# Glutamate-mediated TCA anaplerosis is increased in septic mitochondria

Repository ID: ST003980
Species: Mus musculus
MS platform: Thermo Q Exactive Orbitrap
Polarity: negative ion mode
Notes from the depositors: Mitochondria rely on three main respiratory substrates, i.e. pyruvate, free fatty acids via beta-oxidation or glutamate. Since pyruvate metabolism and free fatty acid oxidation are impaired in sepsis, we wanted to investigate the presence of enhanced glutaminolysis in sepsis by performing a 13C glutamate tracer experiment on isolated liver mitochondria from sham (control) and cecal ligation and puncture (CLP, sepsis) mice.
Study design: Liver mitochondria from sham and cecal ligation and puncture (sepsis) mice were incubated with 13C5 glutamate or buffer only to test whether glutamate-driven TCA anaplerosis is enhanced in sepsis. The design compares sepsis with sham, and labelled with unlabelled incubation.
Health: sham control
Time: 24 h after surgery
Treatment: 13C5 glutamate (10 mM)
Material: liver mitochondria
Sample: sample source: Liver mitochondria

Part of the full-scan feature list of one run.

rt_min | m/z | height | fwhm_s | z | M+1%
7.18 | 329.116 | 3.6e5 | 14 | 1 | 15
7.20 | 247.113 | 4.8e6 | 16 | - | -
7.21 | 119.035 | 3.6e5 | 3 | - | -
7.27 | 185.057 | 4.0e5 | 27 | - | -
7.27 | 203.068 | 3.2e5 | 25 | - | -
7.30 | 225.050 | 5.6e5 | 16 | - | -
7.31 | 133.052 | 2.2e6 | 7 | - | -
7.37 | 262.167 | 5.6e5 | 146 | - | -
7.37 | 132.067 | 2.2e5 | 189 | - | -
7.38 | 202.988 | 2.9e5 | 114 | - | -
7.39 | 201.026 | 2.4e6 | 44 | - | -
7.43 | 119.035 | 4.5e5 | 5 | - | -
7.43 | 313.146 | 3.3e5 | 9 | - | -
7.44 | 193.036 | 2.6e5 | 33 | - | -
7.49 | 212.076 | 3.3e6 | 41 | - | -
7.49 | 133.052 | 2.1e6 | 8 | - | -
7.49 | 127.002 | 1.6e6 | 122 | - | -
7.49 | 233.097 | 1.1e6 | 12 | 1 | 11
7.51 | 155.119 | 4.1e5 | 12 | - | -
7.51 | 119.035 | 4.0e5 | 3 | - | -
7.55 | 215.068 | 3.2e5 | 17 | 1 | 10
7.56 | 103.040 | 3.2e6 | 55 | - | -
7.56 | 119.035 | 4.2e5 | 4 | - | -
7.58 | 133.052 | 2.0e6 | 2 | - | -
7.58 | 255.061 | 5.9e5 | 17 | 1 | 8
7.58 | 233.079 | 4.5e5 | 19 | - | -
7.58 | 249.979 | 2.1e5 | 147 | - | -
7.59 | 299.007 | 6.4e5 | 45 | - | -
7.61 | 133.052 | 1.9e6 | 11 | - | -
7.62 | 127.015 | 1.7e6 | 86 | - | -
7.62 | 119.035 | 4.4e5 | 10 | - | -
7.70 | 209.005 | 2.4e5 | 87 | - | -
7.77 | 299.007 | 7.7e5 | 14 | - | -
7.78 | 103.040 | 3.6e6 | 13 | - | -
7.79 | 171.028 | 4.0e5 | 103 | - | -
7.80 | 119.035 | 4.8e5 | 10 | - | -
7.86 | 134.048 | 3.7e6 | 35 | - | -
7.88 | 179.057 | 3.3e5 | 41 | - | -
7.89 | 317.113 | 1.9e6 | 10 | 1 | 13
7.89 | 195.052 | 4.7e5 | 47 | - | -
